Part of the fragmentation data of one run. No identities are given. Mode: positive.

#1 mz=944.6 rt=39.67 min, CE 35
strong (>30%): 797.7 923.5
medium (5-30%): 344.3 375.4 439.3 457.3 552.3 570.3 698.5 779.7 797.1 830.0 926.6 932.7

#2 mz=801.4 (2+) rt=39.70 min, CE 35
strong (>30%): 357.3 470.3 1132.6 1245.5
medium (5-30%): 671.3 757.1 782.5 783.3 784.2 962.4 1033.2 1132.0 1189.6 1227.3

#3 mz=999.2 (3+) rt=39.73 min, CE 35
strong (>30%): 932.8
medium (5-30%): 980.7 1398.6
weak (<5%): 926.9 933.5 954.6 981.7

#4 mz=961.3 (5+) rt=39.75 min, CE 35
strong (>30%): 943.3 1204.1
medium (5-30%): 746.6 903.0 903.7 911.3 929.4 941.7 942.7 946.7 1143.6 1144.3 1148.4 1237.1

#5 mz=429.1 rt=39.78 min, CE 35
strong (>30%): 341.0
medium (5-30%): 319.0 358.3 358.9 411.1
weak (<5%): 209.0 213.1 315.2 357.5 383.1 384.2 401.2 409.6 410.3

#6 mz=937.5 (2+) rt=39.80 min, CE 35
strong (>30%): 836.7
medium (5-30%): 900.9 907.0 907.8 913.9 914.8 916.2 919.3 920.3 923.0 923.7
weak (<5%): 892.0 1257.6 1327.8

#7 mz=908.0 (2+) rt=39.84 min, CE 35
strong (>30%): 1037.7 1038.7
medium (5-30%): 560.3 647.4 699.4 742.4 760.4 778.4 1150.8 1237.7 1324.8
weak (<5%): 665.4 673.4 1325.8

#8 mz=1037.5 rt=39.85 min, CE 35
strong (>30%): 571.4 699.5 810.5 891.6 1019.6 1020.6
medium (5-30%): 614.4 664.4 711.5 728.5 809.6 873.6 874.5 909.6

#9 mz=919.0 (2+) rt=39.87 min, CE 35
strong (>30%): 1059.7 1060.7 1346.9
medium (5-30%): 772.6 787.0 800.5 897.4 901.8 1037.7 1042.7 1172.8 1259.9 1347.8 1459.9

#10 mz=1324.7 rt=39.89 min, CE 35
strong (>30%): 1037.6
medium (5-30%): 571.3 664.4 699.4 810.5 891.6 1019.7 1020.7 1150.8 1160.7 1178.6 1306.8 1307.7
weak (<5%): 728.5

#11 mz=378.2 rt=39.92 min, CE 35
strong (>30%): 265.0
medium (5-30%): 237.1 333.1
weak (<5%): 254.2 350.0 360.2

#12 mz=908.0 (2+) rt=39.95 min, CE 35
strong (>30%): 1037.7
medium (5-30%): 560.2 647.3 673.3 699.5 742.4 760.4 778.4 1038.7 1150.7 1237.7 1324.8
weak (<5%): 761.4 1325.9

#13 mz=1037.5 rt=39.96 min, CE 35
strong (>30%): 699.4 810.5 891.4 1019.6 1020.7
medium (5-30%): 571.5 614.4 664.5 711.5 716.2 728.5 873.6 874.6 909.6

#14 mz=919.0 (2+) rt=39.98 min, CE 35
strong (>30%): 1059.6 1060.6 1346.9
medium (5-30%): 730.7 787.3 800.5 897.1 897.7 901.5 1037.6 1042.7 1259.8 1260.9 1347.8

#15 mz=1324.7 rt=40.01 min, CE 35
strong (>30%): 1037.6
medium (5-30%): 571.4 699.4 728.6 810.6 874.5 891.6 909.6 1020.0 1020.8 1150.8 1160.6 1306.8 1307.8

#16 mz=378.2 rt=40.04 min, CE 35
strong (>30%): 265.0
medium (5-30%): 237.2 333.2 360.0
weak (<5%): 359.2 361.0

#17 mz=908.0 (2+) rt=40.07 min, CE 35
strong (>30%): 1037.6
medium (5-30%): 647.3 699.5 742.4 760.4 778.4 1038.7 1150.8 1237.7 1324.8
weak (<5%): 673.4 761.5 890.5 1325.9

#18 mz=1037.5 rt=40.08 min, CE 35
strong (>30%): 699.5 810.5 874.5 891.5 1019.6 1020.7
medium (5-30%): 571.4 664.4 682.6 711.5 728.6 809.6 873.5 909.7

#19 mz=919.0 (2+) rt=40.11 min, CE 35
strong (>30%): 1059.7 1060.7 1346.9
medium (5-30%): 730.7 787.3 800.5 897.1 897.8 901.3 1037.6 1172.7 1259.9 1260.8 1347.8

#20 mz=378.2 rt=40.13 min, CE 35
strong (>30%): 265.1
medium (5-30%): 237.1 333.1 360.1
weak (<5%): 319.0 337.0 350.3 359.4 361.0

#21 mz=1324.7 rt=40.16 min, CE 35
strong (>30%): 1037.6 1038.7 1307.7
medium (5-30%): 571.5 699.4 810.6 891.5 1019.8 1020.7 1021.8 1160.6 1178.6 1306.7 1308.8

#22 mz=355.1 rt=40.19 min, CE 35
strong (>30%): 267.0
medium (5-30%): 284.9 337.1
weak (<5%): 269.1 311.2 327.1 336.3 339.0

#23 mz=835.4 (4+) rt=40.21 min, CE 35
strong (>30%): 758.6 759.6 765.5 803.3 817.9 822.5 1008.8 1012.1 1012.7 1050.0
medium (5-30%): 787.9 821.8 1009.6 1291.2

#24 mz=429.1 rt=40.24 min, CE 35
strong (>30%): 341.1
medium (5-30%): 358.2 358.9 411.1
weak (<5%): 208.9 314.7 318.9 357.4 383.1 384.2 409.2 410.2 412.1

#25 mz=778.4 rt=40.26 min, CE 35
strong (>30%): 760.3
medium (5-30%): 629.4 647.5 665.4 673.3 724.2 729.3 732.7 742.4 750.5 756.6 763.9 766.7 769.0

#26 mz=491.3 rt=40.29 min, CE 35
strong (>30%): 377.5 378.2 403.1 463.3 473.3
medium (5-30%): 265.0 360.3 444.7 445.4 446.4 455.1 462.7 472.6 474.3

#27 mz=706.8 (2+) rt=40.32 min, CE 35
strong (>30%): 582.9 815.6 1001.6 1164.6
medium (5-30%): 221.2 249.2 390.3 412.2 553.4 598.4 688.5 689.4 860.4 1023.4

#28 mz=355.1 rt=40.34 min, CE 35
strong (>30%): 267.0
medium (5-30%): 285.0 337.1
weak (<5%): 269.0 327.1 336.4 338.3 339.2

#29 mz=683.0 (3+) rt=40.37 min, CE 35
strong (>30%): 666.6 782.3
medium (5-30%): 467.4 661.7 665.4 671.7 673.6 674.6 777.5 783.2 846.6 847.3 903.3
weak (<5%): 655.0

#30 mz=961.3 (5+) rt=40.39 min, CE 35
strong (>30%): 903.4 1204.1
medium (5-30%): 653.6 928.6 929.5 930.3 934.0 938.1 939.1 942.6 943.5 1148.7 1171.7 1304.3

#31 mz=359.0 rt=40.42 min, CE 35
strong (>30%): 341.0
medium (5-30%): 268.1 269.0 270.0 271.1 327.1 340.3 342.1 358.9
weak (<5%): 287.2 299.9 315.0 323.2 343.0

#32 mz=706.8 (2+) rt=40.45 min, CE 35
strong (>30%): 582.8 815.5 1001.6 1164.6
medium (5-30%): 221.2 249.0 390.3 412.1 553.4 598.3 689.3 700.6 860.4 1023.5

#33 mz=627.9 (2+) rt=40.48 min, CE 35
strong (>30%): 375.4 619.0 730.5 862.6 880.4 944.7 1008.5 1107.7
medium (5-30%): 247.2 463.9 488.5 601.4 609.1 767.4

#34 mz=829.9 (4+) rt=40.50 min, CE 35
strong (>30%): 758.7 1011.3
medium (5-30%): 787.0 812.4
weak (<5%): 794.4 807.6 811.4 932.2 932.8 935.6 958.1 1012.4 1049.3 1146.6

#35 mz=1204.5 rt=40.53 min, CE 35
strong (>30%): 1140.6
medium (5-30%): 847.6 911.5
weak (<5%): 441.4 471.2 618.2 914.6

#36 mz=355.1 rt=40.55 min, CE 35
strong (>30%): 267.0
medium (5-30%): 284.9 337.1
weak (<5%): 269.0 327.2 336.3 339.0

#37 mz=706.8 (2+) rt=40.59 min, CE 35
strong (>30%): 553.4 582.8 815.6 1001.6 1164.6
medium (5-30%): 221.2 249.1 390.2 412.2 598.4 689.2 700.6 860.4 1023.6

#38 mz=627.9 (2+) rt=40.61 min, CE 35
strong (>30%): 375.3 618.9 730.5 862.4 880.5 944.6 1008.6 1107.7
medium (5-30%): 247.1 463.9 601.4 609.1 610.2 767.4

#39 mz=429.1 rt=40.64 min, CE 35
strong (>30%): 341.1
medium (5-30%): 319.0 358.5 411.2
weak (<5%): 208.8 335.0 401.3 410.4 412.0

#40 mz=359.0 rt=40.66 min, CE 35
strong (>30%): 341.0
medium (5-30%): 268.1 269.2 270.1 271.0 327.1 340.1
weak (<5%): 212.1 288.1 299.1 315.1 318.0 342.2 359.1

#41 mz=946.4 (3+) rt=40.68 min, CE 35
strong (>30%): 799.7 892.3 915.2 924.0 924.6 928.4 1000.3 1026.3 1035.7 1085.4 1296.0
medium (5-30%): 798.6 931.0 931.7

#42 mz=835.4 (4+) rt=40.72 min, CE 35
strong (>30%): 758.6 759.6 765.6 780.2 803.4 822.4 1009.0
medium (5-30%): 817.6 855.5 951.3 1011.9 1012.6 1049.9 1065.5

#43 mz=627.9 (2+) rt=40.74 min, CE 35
strong (>30%): 375.2 601.5 609.3 619.0 730.5 862.5 880.6 944.7 1008.6 1107.7
medium (5-30%): 247.1 488.4 545.4 767.7

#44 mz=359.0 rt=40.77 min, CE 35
strong (>30%): 341.1
medium (5-30%): 269.1 270.1 271.2 327.1 340.4 342.2 359.0
weak (<5%): 246.2 288.1 314.5 315.1 317.9 339.0

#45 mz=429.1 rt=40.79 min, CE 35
strong (>30%): 341.1
medium (5-30%): 358.1 358.9 411.2
weak (<5%): 208.9 319.1 335.1 383.2 410.4

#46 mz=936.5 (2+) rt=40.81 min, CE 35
strong (>30%): 817.3 914.8 1037.7 1038.7
medium (5-30%): 548.3 905.2 912.3 914.0 917.8 918.5 919.4 1150.6 1324.8 1331.3

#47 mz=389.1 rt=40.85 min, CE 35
strong (>30%): 265.1 327.1
medium (5-30%): 208.1 283.1 345.2 371.1
weak (<5%): 146.0 164.1 301.1 370.4

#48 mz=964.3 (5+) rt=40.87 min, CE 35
strong (>30%): 1204.2
medium (5-30%): 903.5 934.3 946.2 1147.8 1151.8 1152.4 1242.0
weak (<5%): 943.6 948.1 1084.0 1176.6 1203.4 1270.5

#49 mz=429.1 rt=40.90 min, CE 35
strong (>30%): 341.1
medium (5-30%): 358.7 411.2
weak (<5%): 316.2 319.1 357.8 393.1 401.2 410.4 412.2

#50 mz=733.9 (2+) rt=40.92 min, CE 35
strong (>30%): 659.6 668.4 711.6 716.1
medium (5-30%): 575.4 579.4 609.9 611.5 618.9 650.8 654.5 702.7 715.3 921.6

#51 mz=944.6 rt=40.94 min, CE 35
strong (>30%): 797.6
medium (5-30%): 439.4 457.1 552.3 570.5 779.5 877.7 882.4 911.3 915.6 922.4 923.4 926.6 929.9

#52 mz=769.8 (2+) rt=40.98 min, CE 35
strong (>30%): 645.8 941.4 1127.5 1290.5
medium (5-30%): 249.0 390.4 669.4 679.4 695.3 713.3 751.1 752.2 826.3 1149.4

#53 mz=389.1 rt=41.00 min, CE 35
strong (>30%): 327.1
medium (5-30%): 208.1 265.0 283.2 345.2 370.4 371.1
weak (<5%): 146.1 164.0 261.1 295.1 301.3 353.0 372.1

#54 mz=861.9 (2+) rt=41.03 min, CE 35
strong (>30%): 715.7 732.4 747.1 774.6 843.1 843.8 844.6 991.8 1033.7 1162.5 1496.8
medium (5-30%): 829.5 839.4 1107.2

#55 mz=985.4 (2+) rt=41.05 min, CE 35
strong (>30%): 967.6 1197.7 1198.7
medium (5-30%): 589.3 773.1 928.0 932.6 935.7 949.7 954.0 956.8 972.7 1159.9 1381.7

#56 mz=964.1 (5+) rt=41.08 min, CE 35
strong (>30%): 903.4 1152.1 1203.9 1204.6
medium (5-30%): 911.5 931.9 937.8 941.8 946.3 947.6 1076.5 1147.8 1271.0 1308.8

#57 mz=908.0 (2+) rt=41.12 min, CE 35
strong (>30%): 1037.7
medium (5-30%): 560.3 647.3 673.3 699.4 742.4 760.4 778.4 1038.7 1150.7 1237.8 1324.8
weak (<5%): 761.5 1325.8

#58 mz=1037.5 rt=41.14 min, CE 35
strong (>30%): 699.4 810.5 891.6 1019.6 1020.6
medium (5-30%): 571.5 614.3 664.4 711.5 716.4 728.4 874.4 909.7 1002.6

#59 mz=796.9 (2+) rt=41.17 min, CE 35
strong (>30%): 778.0 779.6 1236.5 1237.5
medium (5-30%): 357.4 470.3 751.0 753.2 775.3 778.9 957.8 1038.7 1123.5 1198.7

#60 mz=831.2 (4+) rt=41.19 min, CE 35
strong (>30%): 758.5 759.7 760.7 772.9 780.3 788.2 812.3 814.2 816.8 818.5 932.7 1001.9 1012.5 1058.4

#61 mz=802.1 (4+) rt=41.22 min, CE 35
strong (>30%): 783.3 784.3 883.2 1002.8
medium (5-30%): 727.4 771.1 781.0 782.2 785.1 786.5 793.5 844.7 954.9 997.0

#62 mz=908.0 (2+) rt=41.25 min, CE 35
strong (>30%): 1037.6 1038.6
medium (5-30%): 560.2 647.3 673.3 699.5 742.4 760.5 778.4 1150.7 1237.8 1324.8 1325.9
weak (<5%): 761.5

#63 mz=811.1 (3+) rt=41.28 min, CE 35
strong (>30%): 566.8 600.9 616.5 1143.4 1200.7 1231.7
medium (5-30%): 517.6 601.6 650.4 1030.2 1132.8 1201.8 1232.8 1299.9

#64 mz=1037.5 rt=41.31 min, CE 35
strong (>30%): 699.6 810.3 891.5 1019.7 1020.7
medium (5-30%): 614.5 664.4 711.5 728.5 873.5 874.5 909.5 940.5 1019.0

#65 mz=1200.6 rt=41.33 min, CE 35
strong (>30%): 412.2 751.5 811.5 924.4 941.6 1036.7 1037.8 1054.6 1084.8 1091.7 1126.3 1182.1 1182.8 1183.7

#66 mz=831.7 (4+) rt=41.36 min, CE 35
strong (>30%): 758.5 759.6 773.3 814.2 816.9 818.7 1001.9 1058.5
medium (5-30%): 379.9 760.7 798.5 812.2 937.9 1002.8

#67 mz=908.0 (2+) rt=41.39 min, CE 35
strong (>30%): 1037.6 1038.6
medium (5-30%): 560.2 647.4 673.2 699.5 742.4 760.4 778.4 1150.7 1237.7 1324.8
weak (<5%): 761.5 1325.8

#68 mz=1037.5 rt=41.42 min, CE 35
strong (>30%): 699.5 810.5 874.6 891.6 1019.8 1020.7
medium (5-30%): 571.3 664.3 711.6 728.4 809.6 827.5 909.6 1019.1

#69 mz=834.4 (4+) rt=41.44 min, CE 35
strong (>30%): 758.7 759.7 765.4 780.4 803.2 817.8 820.5 822.3 1009.1 1012.5 1049.9 1065.7
medium (5-30%): 817.0 932.6

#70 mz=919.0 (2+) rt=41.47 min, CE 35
strong (>30%): 897.3 901.0 901.8 1059.7 1060.6 1346.8 1347.8
medium (5-30%): 730.5 787.7 800.6 1037.7 1172.9 1259.7 1460.0

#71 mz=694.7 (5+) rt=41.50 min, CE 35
strong (>30%): 650.9 680.6 684.1 817.8 943.5
medium (5-30%): 624.3 647.2 654.5 677.0 708.0 789.4 813.3 823.1 937.5

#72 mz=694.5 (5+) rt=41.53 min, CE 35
strong (>30%): 650.9 680.6 684.1 813.3 817.8 943.5
medium (5-30%): 624.2 642.4 647.2 654.3 677.2 708.0 823.3 937.8

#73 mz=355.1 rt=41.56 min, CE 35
strong (>30%): 267.1
medium (5-30%): 284.9
weak (<5%): 269.0 327.2 336.4 337.1 339.2

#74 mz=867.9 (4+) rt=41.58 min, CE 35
strong (>30%): 817.7 943.4
medium (5-30%): 624.4 642.4 813.2 849.7 981.2 1014.7
weak (<5%): 606.4 818.3 835.0 850.6 855.0 933.0

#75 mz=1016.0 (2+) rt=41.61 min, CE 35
strong (>30%): 753.5 854.5 944.1 967.4 985.0 985.9 997.6 998.4 1159.3 1260.8 1278.6 1340.8 1469.8 1604.7

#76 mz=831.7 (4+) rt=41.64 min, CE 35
strong (>30%): 758.7 759.7 773.8 780.1 798.5 813.0 813.9 814.6 818.6 932.5 1002.0 1012.0 1012.6 1057.8

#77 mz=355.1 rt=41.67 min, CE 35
strong (>30%): 267.0
medium (5-30%): 284.9
weak (<5%): 269.0 336.4 337.1 338.6 339.2

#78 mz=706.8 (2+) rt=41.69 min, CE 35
strong (>30%): 553.5 582.9 689.4 815.6 1001.6 1164.8
medium (5-30%): 221.1 249.1 390.3 412.1 598.4 688.2 1023.3 1164.2

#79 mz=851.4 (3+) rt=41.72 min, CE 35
strong (>30%): 779.0 779.7 785.5 828.6 829.4 910.1 989.3 990.1 1046.3 1047.4 1103.0 1104.0 1176.3 1177.1

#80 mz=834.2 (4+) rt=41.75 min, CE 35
strong (>30%): 758.6 759.5 765.5 817.2 822.4 1012.1 1049.9
medium (5-30%): 780.2 787.6 818.3 882.4 1008.6 1009.5 1012.8

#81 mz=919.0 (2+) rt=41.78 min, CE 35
strong (>30%): 1059.7 1060.8 1346.8
medium (5-30%): 787.1 882.3 886.3 887.2 897.7 901.4 906.2 1037.9 1172.9 1347.8 1459.9

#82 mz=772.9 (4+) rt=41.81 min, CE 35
strong (>30%): 894.3 912.1 918.0 1051.3
medium (5-30%): 338.3 409.2 734.3 742.5 856.7 871.5 966.4 1060.4 1109.8 1202.8

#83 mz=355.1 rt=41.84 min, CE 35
strong (>30%): 267.0
medium (5-30%): 285.0 337.1
weak (<5%): 268.9 309.0 336.3 339.2

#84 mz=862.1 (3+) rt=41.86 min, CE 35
strong (>30%): 779.0 821.9 826.9 828.4 832.7 843.5 844.4 944.6
medium (5-30%): 910.0 910.7 945.3 961.2 1058.5 1148.2

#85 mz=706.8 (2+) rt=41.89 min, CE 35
strong (>30%): 553.3 582.9 815.6 1001.5 1164.7
medium (5-30%): 221.1 249.1 390.3 412.2 598.3 687.8 688.6 689.4 1023.5

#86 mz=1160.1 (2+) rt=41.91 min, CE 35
strong (>30%): 742.4 998.6 1321.8 1322.8 1420.8 1557.9 1558.9
medium (5-30%): 871.7 899.6 999.7 1116.9 1142.7 1421.8 1577.9

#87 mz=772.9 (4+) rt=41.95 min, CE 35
strong (>30%): 894.3 912.0 918.0
medium (5-30%): 338.2 409.3 522.4 734.2 742.6 856.6 871.6 966.1 1051.3 1060.3 1160.4

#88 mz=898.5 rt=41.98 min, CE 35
strong (>30%): 636.3 749.4 767.3
medium (5-30%): 507.3 586.2 618.3 654.4 731.5 739.5 798.5 862.6 869.5 880.5
weak (<5%): 799.6

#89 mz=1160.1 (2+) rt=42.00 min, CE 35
strong (>30%): 742.5 899.4 998.6 1142.8 1321.8 1322.8 1420.9 1557.9 1559.0
medium (5-30%): 871.6 970.5 1142.0 1421.9 1672.0

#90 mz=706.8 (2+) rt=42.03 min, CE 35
strong (>30%): 582.9 689.3 815.5 1001.6 1128.7 1164.6
medium (5-30%): 221.2 249.2 390.3 553.6 598.4 688.1 860.4 1023.5

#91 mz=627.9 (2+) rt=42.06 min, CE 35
strong (>30%): 581.1 590.8 592.6 599.5 609.0 609.6 610.4 612.7
medium (5-30%): 469.1 492.6 533.3 611.2 615.7 618.6

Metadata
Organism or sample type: Homo sapiens
Mass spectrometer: Thermo LTQ XL
Study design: In-gel proteomic characterization of pooled exercise-induced sweat to deepen coverage of the sweat protein content. Pooled sweat was separated on two SDS-PAGE gels with different loading (peptide-based vs protein-based), and gel slices were analysed.
Method: gel loaded with 2ug_Protein
Fraction: gel slice M
Treatment: exercise on treadmill
Material: sweat
Study: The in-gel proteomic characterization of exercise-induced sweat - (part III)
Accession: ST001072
